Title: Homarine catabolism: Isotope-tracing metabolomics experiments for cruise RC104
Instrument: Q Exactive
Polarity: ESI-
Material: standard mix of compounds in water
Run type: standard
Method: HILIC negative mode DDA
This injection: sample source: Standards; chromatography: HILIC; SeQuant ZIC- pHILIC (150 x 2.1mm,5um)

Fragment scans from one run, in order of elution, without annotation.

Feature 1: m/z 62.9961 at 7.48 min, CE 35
+++, 50-100%:
62.996

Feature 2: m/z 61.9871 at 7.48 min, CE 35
+++, 50-100%:
61.987
++, 10-50%:
61.995

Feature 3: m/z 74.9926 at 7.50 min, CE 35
+++, 50-100%:
74.993
+, 0-10%:
59.966

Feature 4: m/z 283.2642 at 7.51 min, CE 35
+++, 50-100%:
283.264
+, 0-10%:
216.984

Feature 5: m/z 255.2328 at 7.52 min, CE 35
+++, 50-100%:
255.233

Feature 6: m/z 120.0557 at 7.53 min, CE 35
+++, 50-100%:
120.056
+, 0-10%:
76.044, 90.102, 93.033, 93.117, 103.919

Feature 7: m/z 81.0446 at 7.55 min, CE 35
+++, 50-100%:
81.045
++, 10-50%:
65.013
+, 0-10%:
64.018

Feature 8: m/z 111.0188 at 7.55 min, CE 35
+++, 50-100%:
111.019
+, 0-10%:
67.029, 68.013, 72.931, 93.859

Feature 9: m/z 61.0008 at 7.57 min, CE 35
+++, 50-100%:
60.992

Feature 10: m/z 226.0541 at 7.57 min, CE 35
+++, 50-100%:
57.033, 156.012, 226.054
++, 10-50%:
141.001
+, 0-10%:
61.987, 66.042, 92.049, 96.959, 110.121, 166.054

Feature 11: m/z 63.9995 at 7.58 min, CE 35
+++, 50-100%:
63.999
+, 0-10%:
55.949, 60.992, 62.091

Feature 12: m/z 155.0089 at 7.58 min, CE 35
+++, 50-100%:
111.019
+, 0-10%:
92.049

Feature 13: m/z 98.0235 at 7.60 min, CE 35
+++, 50-100%:
98.024
+, 0-10%:
70.029, 81.952, 95.979

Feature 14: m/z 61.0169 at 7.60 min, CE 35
+++, 50-100%:
60.992

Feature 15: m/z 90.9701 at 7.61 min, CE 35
+++, 50-100%:
90.970
++, 10-50%:
50.002, 74.990
+, 0-10%:
59.013, 59.966, 64.018, 65.013, 75.961, 79.900, 79.902

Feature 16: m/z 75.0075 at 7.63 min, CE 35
+++, 50-100%:
59.966

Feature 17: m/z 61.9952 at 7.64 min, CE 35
+++, 50-100%:
61.987
++, 10-50%:
61.995

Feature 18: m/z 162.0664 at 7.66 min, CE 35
+++, 50-100%:
56.995
++, 10-50%:
54.992, 61.987, 65.013, 80.916, 81.044, 109.040, 120.056, 121.051, 122.966, 140.977, 162.066

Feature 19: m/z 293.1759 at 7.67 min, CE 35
+++, 50-100%:
221.154, 236.105
++, 10-50%:
220.146, 293.177
+, 0-10%:
71.013, 110.996, 134.064, 192.115, 193.159, 222.819, 224.927, 226.752, 227.832, 262.924

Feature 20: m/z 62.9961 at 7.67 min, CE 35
+++, 50-100%:
62.996

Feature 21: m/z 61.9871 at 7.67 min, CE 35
+++, 50-100%:
61.987
++, 10-50%:
61.995

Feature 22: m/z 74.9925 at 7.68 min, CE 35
+++, 50-100%:
74.993
+, 0-10%:
59.966

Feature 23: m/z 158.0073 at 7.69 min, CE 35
+++, 50-100%:
92.049, 158.008
++, 10-50%:
59.013
+, 0-10%:
63.965, 65.013, 74.993, 75.993, 78.918, 80.968, 81.976, 94.056, 118.941, 131.036, 131.044, 134.972, 134.981, 135.968

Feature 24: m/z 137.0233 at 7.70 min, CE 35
+++, 50-100%:
93.033
++, 10-50%:
93.045, 108.021, 137.024
+, 0-10%:
65.997

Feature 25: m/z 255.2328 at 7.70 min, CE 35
+++, 50-100%:
255.233

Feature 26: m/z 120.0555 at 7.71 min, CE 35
+++, 50-100%:
120.056
+, 0-10%:
61.987, 90.022, 93.934

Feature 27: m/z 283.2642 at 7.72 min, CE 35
+++, 50-100%:
283.264

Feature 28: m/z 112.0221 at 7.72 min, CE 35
+++, 50-100%:
112.022
++, 10-50%:
68.994
+, 0-10%:
57.068, 62.092, 72.964

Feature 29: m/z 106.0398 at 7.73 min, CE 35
+++, 50-100%:
106.040
++, 10-50%:
64.018, 65.013
+, 0-10%:
59.995, 70.034, 70.061, 79.029

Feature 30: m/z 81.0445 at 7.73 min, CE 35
+++, 50-100%:
81.045
++, 10-50%:
65.013
+, 0-10%:
64.018, 64.020
